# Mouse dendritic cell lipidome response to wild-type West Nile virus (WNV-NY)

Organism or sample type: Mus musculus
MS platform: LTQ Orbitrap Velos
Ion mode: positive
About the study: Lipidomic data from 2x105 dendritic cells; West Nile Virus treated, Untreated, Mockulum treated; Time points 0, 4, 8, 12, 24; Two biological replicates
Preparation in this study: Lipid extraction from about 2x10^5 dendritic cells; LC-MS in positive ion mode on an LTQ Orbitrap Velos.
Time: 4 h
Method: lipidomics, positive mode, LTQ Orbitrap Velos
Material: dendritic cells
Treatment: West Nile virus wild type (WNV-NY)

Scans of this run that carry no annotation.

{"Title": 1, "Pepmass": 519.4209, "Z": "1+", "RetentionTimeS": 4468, "ms2": [[128.8843, 5], [143.0901, 7], [171.1336, 5], [179.2164, 6], [211.1483, 6], [213.1649, 10], [223.2451, 7], [225.1898, 6], [237.1867, 6], [253.1134, 7], [255.2964, 6], [279.1520, 7], [281.2108, 6], [283.2322, 14], [293.2491, 6], [309.3812, 8], [311.2724, 12], [349.4132, 6], [376.3993, 7], [379.3353, 24], [389.1664, 6], [404.2587, 6], [407.3335, 7], [423.2866, 6], [435.4875, 10], [459.4595, 8], [461.4115, 14], [463.2728, 14], [469.5214, 11], [477.4649, 8], [483.1983, 18], [485.4375, 13], [501.3124, 100], [502.3321, 40], [503.2614, 20], [505.7431, 9]]}

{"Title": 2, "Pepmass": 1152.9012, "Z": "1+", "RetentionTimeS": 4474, "ms2": [[577.0840, 5], [985.8093, 46], [986.7925, 4], [1003.8505, 29], [1057.7438, 33], [1069.8585, 3], [1075.8798, 7], [1087.7925, 100], [1088.4554, 2], [1089.8004, 3], [1091.7723, 3], [1093.1013, 5], [1099.9457, 13], [1117.8245, 82], [1118.8789, 3], [1120.7189, 3], [1125.1086, 2], [1134.2393, 7], [1135.6470, 46], [1136.3773, 2]]}

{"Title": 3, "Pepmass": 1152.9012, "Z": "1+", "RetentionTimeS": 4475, "ms2": [[577.1332, 2], [823.8513, 2], [863.7469, 2], [985.8177, 69], [1003.8962, 25], [1057.8689, 28], [1070.0308, 5], [1075.9523, 4], [1087.7869, 100], [1088.5773, 2], [1090.1681, 3], [1093.2545, 3], [1099.8219, 21], [1105.9513, 2], [1116.4651, 2], [1117.7937, 92], [1118.7559, 4], [1134.2118, 6], [1135.1996, 17], [1135.8856, 29], [1152.8850, 15]]}

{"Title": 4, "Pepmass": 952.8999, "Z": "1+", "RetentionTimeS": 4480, "ms2": [[295.1450, 7], [313.1269, 9], [398.3600, 6], [517.4066, 8], [557.2457, 5], [580.5316, 6], [595.5559, 8], [605.5688, 11], [621.3790, 29], [631.5695, 7], [653.6071, 28], [660.4523, 5], [670.6536, 6], [686.7834, 11], [696.7737, 9], [698.4940, 11], [740.8018, 11], [765.6429, 5], [787.1632, 5], [789.6390, 5], [811.5245, 7], [824.8937, 5], [845.5886, 79], [848.9116, 4], [863.5825, 19], [875.5614, 43], [879.2745, 5], [880.0012, 7], [892.9303, 10], [895.8914, 13], [905.7180, 64], [906.9404, 6], [908.3169, 11], [924.9458, 9], [935.0508, 100], [935.9484, 40]]}

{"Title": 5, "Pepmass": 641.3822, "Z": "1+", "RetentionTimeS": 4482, "ms2": [[99.9588, 46], [145.8432, 42], [195.0370, 89], [272.2350, 42], [283.2657, 100], [380.2804, 45], [407.2685, 55], [459.4425, 54], [491.7436, 43], [612.8043, 45]]}

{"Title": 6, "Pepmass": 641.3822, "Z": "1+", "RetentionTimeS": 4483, "ms2": [[195.0183, 85], [219.1907, 9], [249.1874, 9], [318.1840, 6], [321.2040, 12], [329.1470, 6], [375.4360, 7], [389.0916, 19], [401.3827, 6], [413.3721, 8], [427.3190, 6], [433.1819, 9], [435.4405, 8], [451.2730, 11], [453.2801, 9], [457.6621, 6], [459.4401, 8], [487.4586, 8], [500.8814, 7], [511.5980, 8], [517.5793, 6], [545.0182, 7], [557.6992, 6], [563.8775, 10], [571.5089, 6], [581.6704, 13], [584.2403, 6], [585.3778, 6], [597.1204, 8], [603.2282, 9], [606.1141, 11], [607.6915, 14], [622.8701, 49], [623.7159, 85], [624.6183, 100], [626.7231, 7]]}

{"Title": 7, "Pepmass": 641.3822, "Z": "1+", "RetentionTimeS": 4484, "ms2": [[155.1704, 6], [194.9887, 83], [233.2483, 6], [239.1076, 7], [240.9808, 8], [267.3128, 9], [283.2961, 17], [287.2891, 7], [305.1433, 5], [335.2083, 9], [368.3371, 14], [385.4633, 12], [389.1544, 15], [397.1928, 5], [403.3062, 15], [432.7747, 8], [439.3589, 5], [457.2019, 7], [459.2607, 8], [498.4897, 12], [501.4807, 11], [522.9885, 10], [528.6064, 6], [546.3098, 8], [548.1031, 6], [552.2452, 7], [562.6249, 10], [581.4810, 19], [585.0161, 6], [585.6965, 10], [605.8187, 11], [607.6072, 7], [622.6895, 44], [623.5458, 100], [624.6161, 53], [631.7852, 6]]}

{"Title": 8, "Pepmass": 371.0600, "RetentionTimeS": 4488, "ms2": [[128.9858, 6], [147.0487, 5], [161.0580, 3], [195.0042, 21], [237.0429, 3], [241.0980, 4], [259.1636, 19], [268.9302, 4], [286.9310, 2], [294.9993, 9], [310.9859, 7], [328.9817, 100], [352.3558, 3], [353.0623, 17], [355.0940, 21]]}

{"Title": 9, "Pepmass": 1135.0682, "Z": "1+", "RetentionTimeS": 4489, "ms2": [[833.8087, 54], [861.8420, 100], [862.9420, 3], [889.8896, 13]]}

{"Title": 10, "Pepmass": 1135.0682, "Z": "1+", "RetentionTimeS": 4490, "ms2": [[833.8103, 50], [861.8142, 100], [889.9203, 10]]}

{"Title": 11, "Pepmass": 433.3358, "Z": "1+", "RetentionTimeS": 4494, "ms2": [[85.0639, 44], [99.0656, 21], [127.0756, 61], [141.0638, 65], [148.9318, 21], [208.9855, 3], [210.9471, 3], [273.7457, 3], [275.0827, 95], [289.1130, 100], [293.1605, 26], [307.2144, 22], [319.0218, 3], [320.9658, 22], [323.0287, 16], [373.3524, 4], [377.0933, 7], [415.3969, 13], [416.3248, 7]]}

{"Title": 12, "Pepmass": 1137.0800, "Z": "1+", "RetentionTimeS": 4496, "ms2": [[833.8792, 9], [834.8186, 25], [835.8242, 39], [861.9248, 10], [862.8353, 51], [863.9197, 100], [890.8749, 6], [891.9492, 13], [1118.7250, 4], [1119.8065, 2]]}
